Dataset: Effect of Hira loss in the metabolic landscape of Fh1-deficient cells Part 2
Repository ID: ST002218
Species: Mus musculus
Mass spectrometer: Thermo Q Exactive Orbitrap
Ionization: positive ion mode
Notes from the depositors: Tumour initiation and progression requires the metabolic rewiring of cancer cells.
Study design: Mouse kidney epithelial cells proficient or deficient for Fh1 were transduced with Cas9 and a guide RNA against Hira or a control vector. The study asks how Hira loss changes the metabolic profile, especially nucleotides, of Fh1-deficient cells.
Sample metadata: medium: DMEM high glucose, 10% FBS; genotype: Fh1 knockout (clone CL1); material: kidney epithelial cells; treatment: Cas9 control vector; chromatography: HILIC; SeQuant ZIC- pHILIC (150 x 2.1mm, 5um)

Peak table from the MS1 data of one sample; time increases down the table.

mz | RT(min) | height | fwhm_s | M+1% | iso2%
212.008 | 11.93 | 2.1e5 | 15 | - | -
212.077 | 11.93 | 1.5e5 | 19 | - | -
130.159 | 11.93 | 1.4e5 | 10 | - | -
212.062 | 11.95 | 1.7e5 | 31 | - | -
247.227 | 11.95 | 1.3e5 | 146 | - | -
89.060 | 11.95 | 1.2e5 | 20 | - | -
615.154 | 11.97 | 1.1e6 | 10 | 24 | -
324.059 | 11.97 | 8.5e5 | 10 | - | -
746.468 | 11.97 | 5.2e5 | 11 | - | -
400.244 | 11.97 | 5.0e5 | 46 | - | -
688.970 | 11.97 | 4.9e5 | 5 | - | -
112.051 | 11.97 | 2.5e5 | 12 | - | -
212.110 | 11.97 | 2.2e5 | 22 | - | -
292.103 | 11.97 | 1.9e5 | 12 | - | -
689.280 | 11.97 | 1.6e5 | 12 | - | -
652.052 | 11.97 | 1.6e5 | 10 | - | -
329.159 | 11.97 | 1.4e5 | 22 | - | -
98.984 | 11.99 | 8.6e5 | 5 | - | -
689.048 | 11.99 | 3.1e5 | 10 | - | -
274.092 | 11.99 | 2.7e5 | 9 | - | -
746.384 | 11.99 | 2.6e5 | 12 | - | -
279.686 | 11.99 | 1.7e5 | 11 | - | -
767.490 | 11.99 | 1.5e5 | 13 | - | -
99.055 | 11.99 | 1.4e5 | 31 | - | -
212.134 | 11.99 | 1.3e5 | 14 | - | -
262.103 | 12.02 | 8.1e5 | 11 | 20 | -
212.106 | 12.02 | 5.9e5 | 9 | - | -
342.202 | 12.02 | 1.7e5 | 14 | - | -
637.135 | 12.02 | 1.7e5 | 7 | - | -
832.532 | 12.02 | 1.5e5 | 14 | - | -
779.558 | 12.02 | 1.3e5 | 11 | - | -
112.087 | 12.02 | 1.2e5 | 14 | - | -
315.158 | 12.04 | 1.1e6 | 11 | 11 | -
232.140 | 12.04 | 8.8e5 | 7 | - | -
423.183 | 12.04 | 6.4e5 | 41 | - | -
813.964 | 12.04 | 3.6e5 | 16 | - | -
212.127 | 12.04 | 3.5e5 | 10 | - | -
689.125 | 12.04 | 3.5e5 | 12 | - | -
204.134 | 12.04 | 2.3e5 | 9 | - | -
183.078 | 12.04 | 2.1e5 | 122 | - | -
212.078 | 12.04 | 1.9e5 | 5 | - | -
111.066 | 12.04 | 1.9e5 | 15 | - | -
188.176 | 12.04 | 1.7e5 | 9 | - | -
88.076 | 12.06 | 7.9e5 | 34 | - | -
330.073 | 12.06 | 7.5e5 | 10 | - | -
146.165 | 12.06 | 7.2e5 | 6 | - | -
689.202 | 12.06 | 4.1e5 | 7 | - | -
382.200 | 12.06 | 3.4e5 | 9 | - | -
767.335 | 12.06 | 2.4e5 | 16 | - | -
766.948 | 12.06 | 2.1e5 | 7 | - | -
222.170 | 12.06 | 2.0e5 | 378 | - | -
164.067 | 12.06 | 2.0e5 | 34 | - | -
137.046 | 12.06 | 2.0e5 | 10 | - | -
212.012 | 12.06 | 1.7e5 | 10 | - | -
137.079 | 12.06 | 1.2e5 | 84 | - | -
450.018 | 12.08 | 6.1e5 | 9 | - | -
814.056 | 12.08 | 4.5e5 | 12 | - | -
709.932 | 12.08 | 2.2e5 | 14 | - | -
855.065 | 12.08 | 1.8e5 | 5 | - | -
830.697 | 12.08 | 1.7e5 | 16 | - | -
87.044 | 12.08 | 1.4e5 | 93 | - | -
639.124 | 12.10 | 1.3e6 | 4 | - | -
131.118 | 12.10 | 4.2e5 | 15 | - | -
830.778 | 12.10 | 3.3e5 | 14 | - | -
895.262 | 12.10 | 2.1e5 | 6 | - | -
253.008 | 12.10 | 1.5e5 | 9 | - | -
710.078 | 12.10 | 1.4e5 | 7 | - | -
136.062 | 12.12 | 1.4e6 | 25 | - | -
144.065 | 12.12 | 5.5e5 | 9 | - | -
357.055 | 12.12 | 5.5e5 | 7 | - | -
142.026 | 12.12 | 3.3e5 | 10 | - | -
349.054 | 12.12 | 3.2e5 | 11 | - | -
688.894 | 12.12 | 2.5e5 | 17 | - | -
856.450 | 12.12 | 2.5e5 | 11 | - | -
231.026 | 12.12 | 2.1e5 | 11 | - | -
116.107 | 12.12 | 1.9e5 | 15 | - | -
790.722 | 12.12 | 1.6e5 | 9 | - | -
209.059 | 12.12 | 1.5e5 | 15 | - | -
86.096 | 12.12 | 1.4e5 | 31 | - | -
252.188 | 12.12 | 1.3e5 | 59 | - | -
895.659 | 12.12 | 1.3e5 | 15 | - | -
709.790 | 12.12 | 1.3e5 | 11 | - | -
138.055 | 12.14 | 1.0e6 | 10 | - | -
104.077 | 12.14 | 5.9e5 | 12 | - | -
104.096 | 12.14 | 5.4e5 | 12 | - | -
104.136 | 12.14 | 4.8e5 | 14 | - | -
104.119 | 12.14 | 4.4e5 | 6 | - | -
104.114 | 12.14 | 3.5e5 | 11 | - | -
168.065 | 12.14 | 2.8e5 | 5 | - | -
233.042 | 12.14 | 2.1e5 | 9 | - | -
813.874 | 12.14 | 1.9e5 | 19 | - | -
108.081 | 12.14 | 1.4e5 | 45 | - | -
104.111 | 12.16 | 1.0e6 | 10 | - | -
433.887 | 12.16 | 7.6e5 | 26 | - | -
146.980 | 12.16 | 5.5e5 | 34 | - | -
104.112 | 12.16 | 4.9e5 | 9 | - | -
221.077 | 12.16 | 3.3e5 | 12 | - | -
116.011 | 12.16 | 2.4e5 | 16 | - | -
710.222 | 12.16 | 2.1e5 | 5 | - | -
895.460 | 12.16 | 1.5e5 | 14 | - | -
311.964 | 12.16 | 1.2e5 | 15 | - | -
140.011 | 12.18 | 1.5e6 | 16 | - | -
144.982 | 12.18 | 1.2e6 | 34 | - | -
336.894 | 12.18 | 9.2e5 | 29 | - | -
273.119 | 12.18 | 4.6e5 | 15 | - | -
357.934 | 12.18 | 1.7e5 | 28 | - | -
409.941 | 12.18 | 1.6e5 | 11 | - | -
507.918 | 12.18 | 1.4e5 | 12 | - | -
414.884 | 12.20 | 3.8e5 | 33 | - | -
268.103 | 12.20 | 2.6e5 | 16 | - | -
400.900 | 12.20 | 1.4e5 | 21 | - | -
196.961 | 12.22 | 4.9e5 | 12 | - | -
294.938 | 12.22 | 1.7e5 | 11 | - | -
689.049 | 12.22 | 1.6e5 | 6 | - | -
392.914 | 12.22 | 1.5e5 | 14 | - | -
97.028 | 12.22 | 1.5e5 | 18 | - | -
703.871 | 12.22 | 1.2e5 | 13 | - | -
213.987 | 12.22 | 1.2e5 | 6 | - | -
746.302 | 12.24 | 2.9e5 | 6 | - | -
757.088 | 12.24 | 1.4e5 | 9 | - | -
248.087 | 12.26 | 4.0e5 | 12 | - | -
706.940 | 12.26 | 1.4e5 | 25 | - | -
223.075 | 12.29 | 1.1e6 | 10 | 8 | -
338.076 | 12.31 | 7.9e5 | 10 | 9 | -
814.327 | 12.31 | 1.4e5 | 15 | - | -
184.048 | 12.31 | 1.4e5 | 8 | - | -
617.697 | 12.33 | 1.3e6 | 37 | - | -
438.842 | 12.33 | 1.0e6 | 31 | - | -
353.920 | 12.33 | 2.0e5 | 29 | - | -
719.934 | 12.33 | 1.9e5 | 25 | - | -
720.079 | 12.33 | 1.7e5 | 20 | - | -
205.082 | 12.37 | 1.2e6 | 10 | 6 | -
260.053 | 12.37 | 2.2e5 | 11 | - | -
145.049 | 12.39 | 2.2e5 | 10 | - | -
276.155 | 12.39 | 2.1e5 | 11 | - | -
658.741 | 12.39 | 1.2e5 | 21 | - | -
122.071 | 12.41 | 5.0e5 | 24 | - | -
549.511 | 12.41 | 2.2e5 | 15 | - | -
212.112 | 12.41 | 1.6e5 | 11 | - | -
618.449 | 12.43 | 9.7e5 | 38 | - | -
109.028 | 12.43 | 5.4e5 | 13 | - | -
823.762 | 12.43 | 5.3e5 | 28 | - | -
618.574 | 12.43 | 5.2e5 | 27 | - | -
746.385 | 12.43 | 3.3e5 | 8 | - | -
720.364 | 12.43 | 2.5e5 | 11 | - | -
767.104 | 12.43 | 1.3e5 | 9 | - | -
706.511 | 12.45 | 1.1e6 | 32 | - | -
263.052 | 12.45 | 3.4e5 | 9 | - | -
144.048 | 12.45 | 2.9e5 | 20 | - | -
460.824 | 12.45 | 2.2e5 | 24 | - | -
767.259 | 12.45 | 1.6e5 | 8 | - | -
447.068 | 12.45 | 1.3e5 | 9 | - | -
258.662 | 12.50 | 5.6e5 | 18 | 27 | -
358.876 | 12.50 | 2.0e5 | 21 | - | -
430.861 | 12.50 | 1.8e5 | 33 | - | -
708.368 | 12.50 | 1.7e5 | 10 | - | -
240.925 | 12.50 | 1.4e5 | 18 | - | -
746.720 | 12.50 | 1.2e5 | 13 | - | -
218.943 | 12.50 | 1.2e5 | 22 | - | -
689.126 | 12.52 | 1.6e5 | 14 | - | -
260.197 | 12.54 | 5.1e5 | 13 | 13 | -
142.948 | 12.54 | 3.4e5 | 23 | - | -
330.073 | 12.56 | 4.3e5 | 18 | - | -
549.399 | 12.56 | 2.5e5 | 31 | - | -
213.048 | 12.56 | 2.3e5 | 9 | - | -
192.987 | 12.56 | 1.6e5 | 8 | - | -
278.063 | 12.56 | 1.6e5 | 20 | - | -
243.026 | 12.58 | 9.5e5 | 21 | - | -
283.019 | 12.58 | 7.1e5 | 19 | - | -
261.037 | 12.58 | 7.0e5 | 9 | - | -
134.045 | 12.58 | 2.2e5 | 9 | - | -
313.029 | 12.62 | 1.8e5 | 9 | - | -
767.411 | 12.64 | 2.7e5 | 6 | - | -
824.096 | 12.64 | 2.1e5 | 20 | - | -
639.124 | 12.64 | 1.9e5 | 13 | - | -
554.079 | 12.64 | 1.3e5 | 8 | - | -
273.037 | 12.66 | 4.9e5 | 15 | - | -
767.257 | 12.66 | 1.5e5 | 13 | - | -
130.159 | 12.66 | 1.3e5 | 48 | - | -
313.111 | 12.69 | 1.1e6 | 13 | - | -
705.795 | 12.69 | 7.8e5 | 33 | - | -
831.113 | 12.69 | 6.7e5 | 50 | - | -
830.946 | 12.69 | 5.5e5 | 30 | - | -
619.823 | 12.69 | 2.6e5 | 15 | - | -
619.947 | 12.69 | 2.5e5 | 16 | - | -
767.180 | 12.69 | 2.5e5 | 11 | - | -
831.447 | 12.69 | 2.2e5 | 21 | - | -
746.219 | 12.69 | 2.2e5 | 9 | - | -
823.259 | 12.69 | 2.0e5 | 19 | - | -
746.469 | 12.69 | 1.8e5 | 13 | - | -
612.319 | 12.69 | 1.7e5 | 14 | - | -
895.759 | 12.69 | 1.5e5 | 19 | - | -
621.570 | 12.69 | 1.2e5 | 16 | - | -
581.252 | 12.71 | 7.3e5 | 6 | 27 | -
706.654 | 12.71 | 6.6e5 | 27 | - | -
823.427 | 12.71 | 3.6e5 | 30 | 89 | -
620.072 | 12.71 | 3.0e5 | 8 | - | -
212.178 | 12.71 | 2.3e5 | 82 | - | -
212.057 | 12.71 | 1.9e5 | 5 | - | -
164.067 | 12.71 | 1.5e5 | 27 | - | -
857.184 | 12.73 | 1.3e6 | 8 | 29 | -
831.196 | 12.73 | 5.8e5 | 16 | - | -
243.109 | 12.73 | 5.6e5 | 8 | - | -
258.110 | 12.73 | 4.8e5 | 35 | - | -
292.127 | 12.73 | 4.7e5 | 10 | - | -
665.039 | 12.73 | 4.4e5 | 10 | - | -
502.218 | 12.73 | 4.3e5 | 9 | - | -
245.124 | 12.73 | 3.2e5 | 6 | - | -
618.700 | 12.73 | 2.5e5 | 16 | - | -
708.511 | 12.73 | 2.3e5 | 13 | - | -
879.167 | 12.73 | 2.0e5 | 9 | - | -
720.223 | 12.73 | 1.8e5 | 43 | - | -
824.262 | 12.73 | 1.7e5 | 37 | - | -
411.088 | 12.73 | 1.7e5 | 10 | - | -
259.154 | 12.73 | 1.2e5 | 34 | - | -
567.062 | 12.75 | 6.0e5 | 9 | 17 | -
484.276 | 12.75 | 3.5e5 | 11 | - | -
212.076 | 12.75 | 2.0e5 | 29 | - | -
767.104 | 12.75 | 1.9e5 | 18 | - | -
314.115 | 12.75 | 1.5e5 | 11 | - | -
193.134 | 12.75 | 1.5e5 | 183 | - | -
814.145 | 12.75 | 1.5e5 | 18 | - | -
620.197 | 12.75 | 1.4e5 | 40 | - | -
630.070 | 12.75 | 1.3e5 | 9 | - | -
212.123 | 12.75 | 1.3e5 | 9 | - | -
279.064 | 12.75 | 1.3e5 | 5 | - | -
823.595 | 12.77 | 3.8e5 | 33 | - | -
706.798 | 12.77 | 2.9e5 | 23 | - | -
212.061 | 12.77 | 2.5e5 | 31 | - | -
502.986 | 12.77 | 1.8e5 | 10 | - | -
621.318 | 12.77 | 1.6e5 | 21 | - | -
397.165 | 12.77 | 1.4e5 | 8 | - | -
127.087 | 12.77 | 1.3e5 | 156 | - | -
589.044 | 12.79 | 8.2e5 | 14 | 24 | -
688.894 | 12.79 | 1.2e5 | 11 | - | -
186.016 | 12.81 | 4.6e5 | 9 | - | -
228.123 | 12.81 | 2.7e5 | 116 | - | -
831.279 | 12.83 | 3.1e5 | 9 | - | -
212.109 | 12.83 | 2.6e5 | 21 | - | -
212.077 | 12.83 | 2.2e5 | 8 | - | -
709.646 | 12.83 | 1.5e5 | 13 | - | -
330.073 | 12.83 | 1.5e5 | 6 | - | -
426.991 | 12.83 | 1.3e5 | 14 | - | -
134.045 | 12.85 | 4.4e5 | 9 | - | -
177.051 | 12.85 | 3.9e5 | 10 | - | -
830.862 | 12.85 | 3.7e5 | 19 | - | -
654.185 | 12.85 | 1.6e5 | 6 | - | -
427.095 | 12.87 | 6.1e5 | 9 | - | -
364.065 | 12.87 | 4.6e5 | 10 | - | -
212.010 | 12.87 | 2.8e5 | 20 | - | -
719.090 | 12.87 | 2.6e5 | 25 | - | -
710.076 | 12.87 | 2.5e5 | 14 | - | -
327.596 | 12.90 | 8.1e5 | 13 | 32 | -
212.106 | 12.90 | 7.7e5 | 56 | - | -
212.103 | 12.90 | 7.4e5 | 31 | - | -
206.152 | 12.90 | 4.9e5 | 14 | - | -
725.925 | 12.90 | 3.1e5 | 25 | 27 | -
746.384 | 12.90 | 1.9e5 | 13 | - | -
715.061 | 12.92 | 4.8e5 | 6 | - | -
605.980 | 12.92 | 4.3e5 | 14 | - | -
627.948 | 12.92 | 3.5e5 | 21 | - | -
361.222 | 12.92 | 1.3e5 | 34 | - | -
176.037 | 12.94 | 8.9e5 | 7 | - | -
570.999 | 12.94 | 8.4e5 | 14 | 26 | 18
525.029 | 12.94 | 7.3e5 | 14 | - | -
213.094 | 12.94 | 6.9e5 | 72 | - | -
288.253 | 12.94 | 4.0e5 | 349 | - | -
303.047 | 12.94 | 2.5e5 | 11 | - | -
546.999 | 12.94 | 1.4e5 | 9 | - | -
86.096 | 12.94 | 1.4e5 | 28 | - | -
854.121 | 12.94 | 1.2e5 | 6 | - | -
202.180 | 12.94 | 1.2e5 | 328 | - | -
529.971 | 12.96 | 7.6e5 | 9 | 26 | 20
394.189 | 12.96 | 1.5e5 | 92 | - | -
212.081 | 12.98 | 4.3e5 | 41 | - | -
383.217 | 12.98 | 3.1e5 | 318 | - | -
212.127 | 12.98 | 3.0e5 | 30 | - | -
212.060 | 12.98 | 2.9e5 | 7 | - | -
212.012 | 12.98 | 2.4e5 | 19 | - | -
814.057 | 12.98 | 1.4e5 | 7 | - | -
815.083 | 12.98 | 1.4e5 | 13 | - | -
212.054 | 12.98 | 1.2e5 | 13 | - | -
225.016 | 13.00 | 1.0e6 | 9 | - | -
243.026 | 13.00 | 9.2e5 | 9 | - | -
261.037 | 13.00 | 9.1e5 | 10 | - | -
212.087 | 13.00 | 8.9e5 | 33 | - | -
278.063 | 13.00 | 8.6e5 | 9 | - | -
127.039 | 13.00 | 8.4e5 | 9 | - | -
768.032 | 13.00 | 6.6e5 | 9 | 19 | -
274.014 | 13.00 | 3.7e5 | 14 | - | -
207.005 | 13.00 | 3.2e5 | 9 | - | -
709.934 | 13.00 | 2.3e5 | 12 | - | -
521.067 | 13.00 | 2.3e5 | 6 | - | -
790.013 | 13.00 | 1.8e5 | 9 | - | -
98.984 | 13.02 | 1.1e6 | 51 | - | -
744.082 | 13.02 | 8.3e5 | 10 | 29 | -
283.019 | 13.02 | 5.4e5 | 11 | - | -
215.094 | 13.02 | 4.6e5 | 53 | - | -
212.111 | 13.02 | 3.7e5 | 14 | - | -
442.147 | 13.02 | 3.0e5 | 9 | - | -
257.149 | 13.02 | 2.9e5 | 323 | - | -
168.069 | 13.02 | 1.4e5 | 92 | - | -
710.363 | 13.02 | 1.4e5 | 14 | - | -
142.123 | 13.02 | 1.2e5 | 67 | - | -
247.094 | 13.04 | 1.4e6 | 23 | 13 | -
372.545 | 13.04 | 3.1e5 | 10 | - | -
374.106 | 13.04 | 2.3e5 | 7 | - | -
767.335 | 13.04 | 2.0e5 | 21 | - | -
212.075 | 13.04 | 1.9e5 | 7 | - | -
347.149 | 13.04 | 1.9e5 | 22 | - | -
210.170 | 13.04 | 1.6e5 | 163 | - | -
519.179 | 13.06 | 3.1e5 | 53 | - | -
277.103 | 13.06 | 2.7e5 | 7 | - | -
710.221 | 13.06 | 2.3e5 | 36 | - | -
239.149 | 13.06 | 1.2e5 | 95 | - | -
175.144 | 13.08 | 7.9e5 | 13 | - | -
830.780 | 13.08 | 3.2e5 | 16 | - | -
404.236 | 13.08 | 2.7e5 | 317 | - | -
458.181 | 13.08 | 1.2e5 | 15 | - | -
335.090 | 13.10 | 2.1e5 | 9 | - | -
305.098 | 13.10 | 1.6e5 | 8 | - | -
360.140 | 13.10 | 1.5e5 | 8 | - | -
612.694 | 13.10 | 1.2e5 | 6 | - | -
212.056 | 13.12 | 1.2e5 | 13 | - | -
275.258 | 13.12 | 1.2e5 | 34 | - | -
529.986 | 13.14 | 1.1e6 | 28 | 12 | -
240.142 | 13.14 | 3.2e5 | 325 | - | -
857.571 | 13.17 | 2.9e5 | 15 | - | -
659.979 | 13.17 | 1.9e5 | 8 | - | -
709.791 | 13.17 | 1.2e5 | 15 | - | -
426.007 | 13.21 | 1.3e5 | 20 | - | -
404.025 | 13.23 | 7.6e5 | 13 | - | -
767.258 | 13.25 | 2.4e5 | 26 | - | -
340.081 | 13.25 | 2.1e5 | 8 | - | -
715.725 | 13.25 | 1.5e5 | 14 | - | -
254.161 | 13.27 | 1.8e5 | 20 | - | -
105.074 | 13.27 | 1.7e5 | 235 | - | -
212.118 | 13.29 | 4.6e5 | 111 | - | -
745.033 | 13.29 | 3.7e5 | 10 | - | -
767.182 | 13.29 | 3.0e5 | 15 | - | -
282.002 | 13.29 | 1.6e5 | 10 | - | -
329.159 | 13.29 | 1.3e5 | 173 | - | -
220.027 | 13.29 | 1.3e5 | 5 | - | -
260.020 | 13.31 | 1.2e6 | 9 | - | -
449.126 | 13.31 | 6.0e5 | 9 | 22 | -
192.033 | 13.31 | 2.4e5 | 8 | - | -
714.308 | 13.31 | 2.2e5 | 26 | - | -
710.973 | 13.31 | 1.3e5 | 19 | - | -
115.095 | 13.31 | 1.2e5 | 130 | - | -
188.115 | 13.33 | 9.2e5 | 9 | 20 | -
779.791 | 13.33 | 9.1e5 | 35 | - | -
375.224 | 13.33 | 7.2e5 | 9 | 19 | -
221.011 | 13.33 | 3.8e5 | 9 | - | -
202.017 | 13.33 | 3.2e5 | 8 | - | -
659.902 | 13.35 | 4.3e5 | 14 | - | -
612.766 | 13.35 | 1.9e5 | 18 | - | -
779.336 | 13.37 | 6.8e5 | 38 | - | -
715.143 | 13.37 | 4.7e5 | 18 | - | -
635.141 | 13.37 | 4.5e5 | 11 | 33 | -
746.098 | 13.40 | 1.1e6 | 10 | 24 | -
403.232 | 13.40 | 9.4e5 | 323 | - | -
715.060 | 13.40 | 7.7e5 | 19 | - | -
188.176 | 13.40 | 7.0e5 | 80 | - | -
659.824 | 13.40 | 4.9e5 | 10 | - | -
590.089 | 13.40 | 4.4e5 | 10 | - | -
444.031 | 13.40 | 4.1e5 | 10 | - | -
164.128 | 13.40 | 2.5e5 | 15 | - | -
857.169 | 13.40 | 2.3e5 | 15 | - | -
212.009 | 13.40 | 2.0e5 | 6 | - | -
710.078 | 13.40 | 1.9e5 | 11 | - | -
401.247 | 13.40 | 1.3e5 | 221 | - | -
300.201 | 13.40 | 1.2e5 | 24 | - | -
714.475 | 13.42 | 1.2e6 | 34 | 75 | -
277.103 | 13.42 | 7.0e5 | 8 | - | -
714.392 | 13.42 | 5.0e5 | 34 | - | -
779.244 | 13.42 | 3.1e5 | 42 | - | -
710.888 | 13.42 | 1.5e5 | 19 | - | -
768.079 | 13.42 | 1.5e5 | 6 | - | -
259.092 | 13.42 | 1.2e5 | 5 | - | -
705.796 | 13.42 | 1.2e5 | 11 | - | -
659.979 | 13.44 | 4.3e5 | 30 | - | -
779.975 | 13.44 | 3.8e5 | 18 | - | -
660.055 | 13.44 | 2.6e5 | 9 | - | -
831.366 | 13.44 | 2.2e5 | 16 | - | -
857.771 | 13.44 | 1.8e5 | 23 | - | -
744.678 | 13.44 | 1.8e5 | 29 | - | -
556.137 | 13.44 | 1.7e5 | 8 | - | -
355.019 | 13.44 | 1.2e5 | 5 | - | -
779.609 | 13.46 | 1.0e6 | 38 | - | -
780.064 | 13.46 | 2.5e5 | 28 | - | -
365.207 | 13.46 | 1.6e5 | 79 | - | -
399.144 | 13.46 | 1.2e5 | 48 | - | -
779.883 | 13.48 | 5.1e5 | 26 | - | -
713.557 | 13.48 | 1.5e5 | 32 | - | -
857.970 | 13.48 | 1.4e5 | 9 | - | -
779.518 | 13.50 | 1.2e6 | 40 | - | -
245.077 | 13.50 | 7.1e5 | 9 | 15 | -
857.370 | 13.50 | 3.6e5 | 11 | - | -
364.203 | 13.50 | 3.3e5 | 11 | - | -
474.175 | 13.50 | 1.4e5 | 8 | - | -
